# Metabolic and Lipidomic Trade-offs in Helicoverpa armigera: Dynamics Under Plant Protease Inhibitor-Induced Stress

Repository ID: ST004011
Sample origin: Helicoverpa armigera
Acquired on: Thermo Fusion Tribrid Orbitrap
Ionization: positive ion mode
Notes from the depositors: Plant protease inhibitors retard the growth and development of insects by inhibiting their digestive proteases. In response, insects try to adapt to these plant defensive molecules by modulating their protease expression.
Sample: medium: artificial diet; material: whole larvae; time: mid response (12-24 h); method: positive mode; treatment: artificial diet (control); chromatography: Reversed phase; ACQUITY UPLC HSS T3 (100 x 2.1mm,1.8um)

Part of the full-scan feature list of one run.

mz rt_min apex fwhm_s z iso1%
369.238 2.84 5.2e4 11 - -
758.565 2.84 3.5e4 25 - -
477.178 2.84 3.4e4 21 - -
353.264 2.87 4.9e5 12 1 20
297.240 2.87 2.8e5 23 1 27
326.376 2.87 1.6e5 14 1 18
341.204 2.87 1.3e5 16 - -
409.191 2.87 6.0e4 16 - -
287.220 2.87 5.3e4 32 - -
299.256 2.87 3.9e4 28 - -
300.324 2.90 4.8e5 14 1 22
328.282 2.90 4.4e5 14 1 26
284.329 2.90 2.4e5 18 1 20
772.596 2.90 1.3e5 12 - -
502.370 2.90 9.4e4 12 - -
280.233 2.90 9.3e4 30 - -
281.246 2.90 4.3e4 34 - -
493.074 2.90 4.2e4 16 - -
643.402 2.90 4.1e4 30 - -
499.632 2.90 3.4e4 16 - -
272.257 2.93 1.5e5 12 1 21
825.664 2.93 1.2e5 12 - -
1005.609 2.93 1.0e5 11 - -
1017.582 2.93 8.8e4 11 1 49
1026.588 2.93 4.6e4 16 - -
790.485 2.93 4.4e4 9 - -
644.264 2.93 4.0e4 16 - -
322.293 2.93 3.7e4 30 - -
261.219 2.93 3.6e4 30 - -
760.576 2.93 3.6e4 23 - -
991.666 2.96 4.3e5 11 1 52
478.326 2.96 3.6e5 14 1 29
1037.648 2.96 3.5e5 11 1 55
836.534 2.96 2.2e5 9 1 40
765.983 2.96 1.8e5 9 2 70
327.335 2.96 1.6e5 16 1 22
777.983 2.96 1.4e5 7 2 62
995.601 2.96 1.0e5 11 1 74
1004.605 2.96 9.4e4 14 - -
580.289 2.96 8.6e4 14 - -
